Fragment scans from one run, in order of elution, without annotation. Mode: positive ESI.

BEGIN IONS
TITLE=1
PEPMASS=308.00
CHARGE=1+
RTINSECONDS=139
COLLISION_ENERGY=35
279.99 100
244.04 84
265.93 53
201.97 29
245.16 12
175.01 11
209.16 9
208.12 7
180.14 3
237.94 2
216.03 2
END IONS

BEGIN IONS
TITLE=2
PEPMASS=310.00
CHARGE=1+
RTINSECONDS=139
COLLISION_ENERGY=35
281.99 100
246.06 55
267.92 54
244.08 25
204.08 18
245.08 11
247.12 9
201.99 9
281.03 7
177.06 5
209.08 5
208.11 4
240.05 3
175.15 3
END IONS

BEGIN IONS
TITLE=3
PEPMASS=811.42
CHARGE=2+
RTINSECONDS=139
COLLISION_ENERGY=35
736.63 100
680.09 54
788.18 18
737.38 18
722.65 15
1164.56 14
1165.51 13
680.95 11
793.52 11
666.43 11
1222.56 8
1065.42 6
1221.51 6
665.76 6
END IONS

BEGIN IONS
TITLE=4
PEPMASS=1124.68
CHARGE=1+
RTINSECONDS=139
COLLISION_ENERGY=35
1066.65 100
1106.62 28
1065.80 25
995.62 7
1105.78 4
1038.61 4
1096.58 4
994.90 3
864.47 2
END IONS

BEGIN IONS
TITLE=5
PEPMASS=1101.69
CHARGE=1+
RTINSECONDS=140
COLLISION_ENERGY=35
665.20 100
1083.55 34
647.31 32
485.29 23
1043.35 14
607.28 10
486.33 10
891.40 9
892.30 5
970.44 5
988.48 5
745.31 4
391.24 4
339.13 4
END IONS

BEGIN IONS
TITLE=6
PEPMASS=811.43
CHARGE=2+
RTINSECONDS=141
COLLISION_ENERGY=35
736.64 100
680.10 57
737.42 17
666.13 15
788.17 15
1164.53 14
1165.54 14
722.66 12
680.95 9
801.87 8
793.56 8
1221.61 6
1222.53 6
1065.36 6
END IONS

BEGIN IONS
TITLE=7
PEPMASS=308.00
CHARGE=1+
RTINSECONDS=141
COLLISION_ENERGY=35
280.04 100
244.07 85
265.98 54
201.98 26
245.15 12
208.15 9
209.10 8
175.14 5
180.10 4
238.05 3
223.00 2
215.98 2
END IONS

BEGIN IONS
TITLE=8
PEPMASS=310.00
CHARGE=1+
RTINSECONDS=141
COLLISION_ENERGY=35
281.97 100
246.02 61
267.88 59
244.04 28
204.04 20
247.08 8
201.94 7
245.09 7
177.12 7
280.90 6
209.13 5
208.09 5
175.03 4
211.12 3
END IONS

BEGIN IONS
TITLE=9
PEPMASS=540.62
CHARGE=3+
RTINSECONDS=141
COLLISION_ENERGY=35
283.61 100
525.63 90
523.22 72
338.75 66
484.81 60
504.85 54
327.35 54
436.19 53
363.12 50
413.21 42
440.21 39
888.49 39
523.87 38
361.18 37
END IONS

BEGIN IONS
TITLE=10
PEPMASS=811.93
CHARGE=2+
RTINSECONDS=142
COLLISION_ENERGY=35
737.45 100
680.65 54
736.68 31
788.88 22
723.29 17
1166.55 15
666.94 12
1165.54 10
681.47 8
679.80 7
802.30 7
666.26 6
1067.53 5
794.24 5
END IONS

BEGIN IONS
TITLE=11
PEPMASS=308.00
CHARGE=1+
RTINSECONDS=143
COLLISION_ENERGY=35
279.96 100
244.06 82
265.97 53
202.06 29
245.11 12
175.09 8
209.21 8
208.12 7
216.05 3
238.08 3
180.18 3
END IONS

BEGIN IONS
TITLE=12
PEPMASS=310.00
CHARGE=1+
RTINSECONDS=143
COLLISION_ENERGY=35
282.05 100
246.06 60
267.89 53
244.04 34
204.05 21
245.17 15
281.17 12
202.02 11
247.14 10
209.12 7
208.12 6
177.17 4
267.17 4
211.20 4
END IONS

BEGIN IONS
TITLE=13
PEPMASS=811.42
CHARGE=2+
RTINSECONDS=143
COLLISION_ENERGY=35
736.68 100
679.81 27
680.51 27
788.08 16
1164.53 14
722.62 12
1165.53 10
666.54 7
793.16 7
665.80 7
1065.44 6
1221.56 6
727.63 4
994.45 4
END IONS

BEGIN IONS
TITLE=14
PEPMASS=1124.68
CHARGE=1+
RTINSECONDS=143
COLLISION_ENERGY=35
1066.60 100
1065.69 35
1106.65 23
1105.78 9
995.64 7
1096.60 4
1038.66 3
994.67 3
1067.47 3
864.59 2
END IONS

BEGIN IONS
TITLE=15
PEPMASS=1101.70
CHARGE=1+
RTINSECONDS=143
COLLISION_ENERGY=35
665.20 100
1083.60 35
647.31 28
485.23 21
1043.42 17
607.14 9
486.25 7
891.29 6
970.38 6
339.20 6
1073.33 4
892.31 4
598.36 4
391.34 4
END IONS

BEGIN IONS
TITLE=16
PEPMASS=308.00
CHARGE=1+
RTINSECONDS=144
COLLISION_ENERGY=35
279.99 100
244.07 93
265.93 51
202.06 29
245.17 13
175.02 10
209.21 9
208.17 8
180.15 3
238.10 3
216.12 2
223.10 2
END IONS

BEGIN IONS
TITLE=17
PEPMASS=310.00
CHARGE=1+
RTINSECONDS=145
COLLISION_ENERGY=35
281.93 100
267.93 59
246.03 56
244.02 31
204.11 15
245.01 11
202.01 9
247.09 8
209.11 6
177.09 5
208.07 5
210.16 3
211.13 3
175.05 3
END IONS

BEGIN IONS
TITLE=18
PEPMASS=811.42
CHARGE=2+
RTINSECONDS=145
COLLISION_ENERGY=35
736.76 100
680.13 57
737.57 25
788.51 20
666.25 20
1165.59 17
680.91 14
722.71 12
1164.59 10
793.65 9
1222.58 8
1066.54 7
802.00 6
727.75 5
END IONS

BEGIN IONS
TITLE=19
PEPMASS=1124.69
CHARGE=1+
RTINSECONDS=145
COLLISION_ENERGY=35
1066.57 100
1065.57 38
1106.62 24
1105.65 10
995.55 6
1096.71 3
1038.64 3
994.58 3
864.42 2
1037.70 2
END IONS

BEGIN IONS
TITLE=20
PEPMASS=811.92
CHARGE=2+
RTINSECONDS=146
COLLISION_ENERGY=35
736.94 100
680.25 41
788.54 19
681.01 17
1165.55 14
722.97 13
802.24 10
793.61 9
737.90 8
666.18 8
1164.57 7
1222.55 6
1166.55 6
1066.47 5
END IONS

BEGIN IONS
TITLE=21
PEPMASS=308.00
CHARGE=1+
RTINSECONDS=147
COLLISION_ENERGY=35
280.07 100
244.08 85
266.00 57
202.11 26
245.08 12
209.22 10
175.01 10
208.11 9
180.13 4
238.02 3
223.09 2
216.18 2
END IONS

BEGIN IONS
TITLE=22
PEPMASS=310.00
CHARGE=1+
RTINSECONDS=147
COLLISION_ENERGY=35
282.00 100
246.09 59
267.95 58
244.07 31
204.00 20
245.10 13
281.17 11
202.03 10
247.12 9
177.12 7
208.16 6
209.15 6
225.12 4
175.08 3
END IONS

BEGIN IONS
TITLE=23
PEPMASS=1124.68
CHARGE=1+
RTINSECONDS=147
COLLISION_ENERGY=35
1066.52 100
1106.65 22
995.62 7
1096.57 4
1038.52 2
1062.75 2
END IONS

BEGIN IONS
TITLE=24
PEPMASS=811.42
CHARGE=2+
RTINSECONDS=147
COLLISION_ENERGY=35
736.61 100
680.45 32
679.74 22
788.12 17
737.43 16
666.06 15
1164.52 14
722.68 14
1165.59 10
793.53 9
1065.54 7
1222.51 7
802.09 6
789.07 6
END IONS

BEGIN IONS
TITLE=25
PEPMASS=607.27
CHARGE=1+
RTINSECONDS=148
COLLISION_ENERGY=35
395.15 100
363.20 8
396.21 5
575.21 3
END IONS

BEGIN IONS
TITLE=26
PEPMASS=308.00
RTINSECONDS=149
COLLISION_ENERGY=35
280.12 100
244.07 93
266.00 57
202.08 25
245.06 13
209.21 11
208.27 9
175.02 8
223.01 4
END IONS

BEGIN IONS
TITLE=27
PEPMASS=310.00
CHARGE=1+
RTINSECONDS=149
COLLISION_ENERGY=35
281.98 100
267.90 58
246.08 58
244.06 28
204.08 18
245.15 11
202.01 11
247.13 9
281.18 9
209.17 8
177.03 6
208.12 6
174.99 4
210.13 3
END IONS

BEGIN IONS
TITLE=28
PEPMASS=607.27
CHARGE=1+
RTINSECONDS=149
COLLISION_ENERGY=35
395.18 100
363.21 9
396.20 4
575.17 3
END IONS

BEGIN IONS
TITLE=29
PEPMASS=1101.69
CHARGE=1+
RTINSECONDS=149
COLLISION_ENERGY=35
665.25 100
647.32 29
1083.54 28
485.26 20
1043.43 14
339.21 7
607.14 7
891.34 7
486.27 7
988.32 5
970.36 4
892.42 4
745.34 4
632.24 4
END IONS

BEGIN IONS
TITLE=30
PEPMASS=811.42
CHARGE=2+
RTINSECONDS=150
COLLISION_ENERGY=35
736.98 100
736.33 82
680.04 82
788.08 26
1164.48 25
722.65 23
666.06 23
1165.54 20
680.86 17
793.27 13
801.68 11
1222.52 10
728.01 9
1065.47 9
END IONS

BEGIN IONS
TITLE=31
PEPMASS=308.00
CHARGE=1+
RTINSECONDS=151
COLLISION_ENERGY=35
280.06 100
244.04 78
265.97 53
202.02 26
245.05 12
175.02 10
208.10 9
209.18 8
180.11 4
238.05 3
223.07 2
END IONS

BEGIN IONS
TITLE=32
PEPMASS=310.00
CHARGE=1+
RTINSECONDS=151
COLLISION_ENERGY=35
282.03 100
267.86 62
246.09 58
244.09 31
204.04 17
245.17 13
202.00 10
281.13 9
247.16 8
209.13 8
208.16 6
177.11 6
175.03 4
210.10 4
END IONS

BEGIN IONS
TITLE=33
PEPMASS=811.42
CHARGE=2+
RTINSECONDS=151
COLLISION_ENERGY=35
736.64 100
680.10 50
737.46 24
788.07 18
666.05 14
1164.46 13
1165.54 13
681.01 12
722.63 11
793.93 7
1222.55 7
801.89 6
1066.46 6
1065.53 6
END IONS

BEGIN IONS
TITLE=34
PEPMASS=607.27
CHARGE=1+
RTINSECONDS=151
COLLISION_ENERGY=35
395.14 100
363.30 9
396.18 6
575.32 2
END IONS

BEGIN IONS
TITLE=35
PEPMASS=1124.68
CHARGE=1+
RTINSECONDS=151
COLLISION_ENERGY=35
1066.61 100
1106.62 26
1065.67 25
995.51 6
1105.57 4
1096.65 4
1038.65 3
1067.53 2
994.55 2
END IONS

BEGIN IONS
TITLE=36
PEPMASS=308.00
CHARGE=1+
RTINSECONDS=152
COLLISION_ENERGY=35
279.97 100
244.05 84
265.91 53
202.09 28
245.10 14
209.12 9
175.06 7
208.15 7
180.11 4
223.08 2
237.98 2
END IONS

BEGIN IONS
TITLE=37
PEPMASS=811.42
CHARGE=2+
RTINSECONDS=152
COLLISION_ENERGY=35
736.55 100
680.07 56
788.07 18
737.42 17
666.05 15
1164.53 15
1165.52 10
722.95 9
1065.46 8
680.93 8
722.29 8
793.22 7
1221.51 7
801.62 6
END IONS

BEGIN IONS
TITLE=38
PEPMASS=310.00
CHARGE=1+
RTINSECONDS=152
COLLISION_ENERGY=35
282.03 100
246.10 58
267.91 53
244.04 28
203.96 21
245.17 13
201.98 10
281.34 10
247.18 9
209.24 6
177.03 6
208.23 5
239.89 4
211.19 3
END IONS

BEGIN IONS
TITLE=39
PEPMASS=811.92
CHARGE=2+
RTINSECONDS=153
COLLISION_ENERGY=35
736.71 100
737.46 91
680.17 58
680.93 39
1165.55 19
788.94 19
666.16 14
722.77 14
1166.55 11
723.57 11
788.23 10
666.95 10
1066.51 10
793.72 10
END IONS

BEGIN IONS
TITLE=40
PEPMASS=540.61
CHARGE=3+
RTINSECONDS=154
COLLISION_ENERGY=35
736.44 100
522.76 62
497.16 57
327.31 51
1065.56 29
679.55 20
507.29 12
176.05 9
480.14 9
523.45 8
626.69 7
445.50 5
491.30 5
872.41 4
END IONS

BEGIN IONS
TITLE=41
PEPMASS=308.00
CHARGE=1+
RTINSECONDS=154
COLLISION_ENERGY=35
280.08 100
244.06 90
265.92 52
202.07 27
245.10 12
209.13 9
208.13 8
175.08 7
237.86 3
180.07 2
222.96 2
END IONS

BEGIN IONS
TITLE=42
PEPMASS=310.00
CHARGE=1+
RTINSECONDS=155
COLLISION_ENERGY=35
281.95 100
267.86 56
246.04 48
244.05 27
204.05 17
245.24 11
201.99 10
247.14 8
177.14 7
209.12 6
208.01 5
210.21 4
240.05 4
180.20 3
END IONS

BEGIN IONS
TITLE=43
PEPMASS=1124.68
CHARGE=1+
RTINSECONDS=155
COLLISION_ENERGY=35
1066.59 100
1065.59 64
1106.61 22
1105.69 17
995.57 7
994.57 5
1038.56 4
1096.62 3
1037.69 3
1095.57 2
864.39 2
END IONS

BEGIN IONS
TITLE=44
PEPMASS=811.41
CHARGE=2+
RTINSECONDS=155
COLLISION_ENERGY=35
736.93 100
680.19 45
680.95 19
788.47 16
1165.62 15
722.75 10
793.66 10
1164.62 9
666.12 9
1222.51 7
723.50 6
1066.52 5
666.98 4
802.14 4
END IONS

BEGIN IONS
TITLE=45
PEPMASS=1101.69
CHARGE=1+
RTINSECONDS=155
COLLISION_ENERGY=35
665.20 100
1083.62 29
647.33 27
485.20 20
1043.39 11
891.38 8
607.18 7
339.20 5
970.50 5
892.43 5
486.32 5
632.21 4
391.24 4
988.43 3
END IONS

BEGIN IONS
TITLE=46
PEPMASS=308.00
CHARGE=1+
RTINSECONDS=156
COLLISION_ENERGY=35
279.97 100
244.03 87
265.90 54
202.07 26
245.09 12
209.19 8
175.07 8
208.11 6
238.06 4
180.16 3
216.02 2
END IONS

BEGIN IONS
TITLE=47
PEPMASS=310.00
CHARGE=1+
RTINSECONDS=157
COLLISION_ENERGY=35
282.00 100
246.07 64
267.93 59
244.09 30
204.03 18
245.14 13
202.05 11
281.11 11
247.10 9
209.11 7
177.13 6
208.18 5
210.13 4
174.99 3
END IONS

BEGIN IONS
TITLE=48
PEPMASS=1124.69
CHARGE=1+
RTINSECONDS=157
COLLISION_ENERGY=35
1066.59 100
1065.64 35
1106.71 25
1105.70 6
995.58 6
1096.69 5
1038.70 4
1067.57 3
994.55 3
END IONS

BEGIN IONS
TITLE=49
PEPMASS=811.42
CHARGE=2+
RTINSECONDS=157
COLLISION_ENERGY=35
736.57 100
680.47 30
679.80 29
788.07 18
1164.55 16
722.61 13
737.40 12
1165.54 11
665.78 8
666.51 8
1065.45 7
793.63 6
1221.51 6
801.98 5
END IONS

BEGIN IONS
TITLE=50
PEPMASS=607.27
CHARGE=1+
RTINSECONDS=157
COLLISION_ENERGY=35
395.17 100
363.22 9
396.20 6
575.25 3
END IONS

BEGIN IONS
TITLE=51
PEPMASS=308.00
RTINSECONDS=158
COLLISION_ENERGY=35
279.97 100
244.04 92
265.99 54
201.99 29
245.04 12
209.11 9
208.15 8
174.97 8
180.24 4
238.04 3
222.97 2
END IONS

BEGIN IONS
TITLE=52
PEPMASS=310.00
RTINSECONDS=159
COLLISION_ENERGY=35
282.04 100
246.10 58
267.87 57
244.07 31
245.26 20
203.99 19
281.22 15
202.05 11
247.18 8
209.17 6
177.05 6
208.18 5
210.16 4
211.12 4
END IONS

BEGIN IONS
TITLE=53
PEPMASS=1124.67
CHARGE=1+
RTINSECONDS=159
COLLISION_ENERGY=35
1066.61 100
1065.62 71
1106.61 26
1105.59 17
995.61 7
994.63 5
1038.64 4
1096.66 3
1095.69 3
1037.64 2
863.46 2
1062.69 2
END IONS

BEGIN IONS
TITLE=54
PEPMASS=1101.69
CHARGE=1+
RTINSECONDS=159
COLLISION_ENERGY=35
665.32 100
1083.55 44
647.30 29
1043.38 20
607.20 14
486.15 12
664.70 11
485.29 11
970.29 8
504.25 8
891.50 6
834.01 6
339.18 6
391.27 6
END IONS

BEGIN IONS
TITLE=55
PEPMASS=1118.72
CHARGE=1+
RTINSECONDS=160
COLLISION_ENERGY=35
1102.49 100
449.36 90
997.21 67
END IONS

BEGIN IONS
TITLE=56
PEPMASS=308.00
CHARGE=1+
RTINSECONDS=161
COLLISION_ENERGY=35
280.00 100
244.05 84
265.85 56
202.01 31
245.06 15
209.17 9
175.14 8
208.14 7
223.07 3
180.20 3
END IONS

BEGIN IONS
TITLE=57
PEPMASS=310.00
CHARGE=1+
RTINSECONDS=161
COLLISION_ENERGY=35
282.00 100
246.08 58
267.89 56
244.06 29
204.04 18
245.14 11
202.03 10
247.13 9
209.13 6
281.01 6
177.13 5
208.05 4
211.13 4
175.12 3
END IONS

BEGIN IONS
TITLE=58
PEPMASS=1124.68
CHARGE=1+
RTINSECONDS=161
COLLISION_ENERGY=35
1066.64 100
1065.79 27
1106.65 27
995.66 8
1105.68 5
1096.77 4
1038.65 3
END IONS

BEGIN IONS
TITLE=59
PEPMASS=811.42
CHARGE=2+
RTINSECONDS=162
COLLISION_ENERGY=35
736.98 100
736.30 80
680.09 76
1164.56 22
666.12 20
788.50 20
722.62 18
1165.54 17
680.91 12
787.72 11
793.13 9
1221.48 9
1065.46 9
794.00 8
END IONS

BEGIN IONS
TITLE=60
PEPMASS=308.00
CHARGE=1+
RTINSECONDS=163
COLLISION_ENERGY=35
279.96 100
244.04 86
265.95 52
202.08 26
245.03 12
209.07 10
208.09 8
175.11 8
180.20 3
237.99 3
223.07 2
END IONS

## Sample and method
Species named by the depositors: Arabidopsis thaliana
Acquired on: LTQ-FT (Thermo Fisher Scientific)
This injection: tissue: leaf; genotype: wild-type; isolate: KDRI2022_SE20_AT0001; organism: Arabidopsis thaliana
Project: Arabidopsis thaliana leaf metabolite analysis for a software test
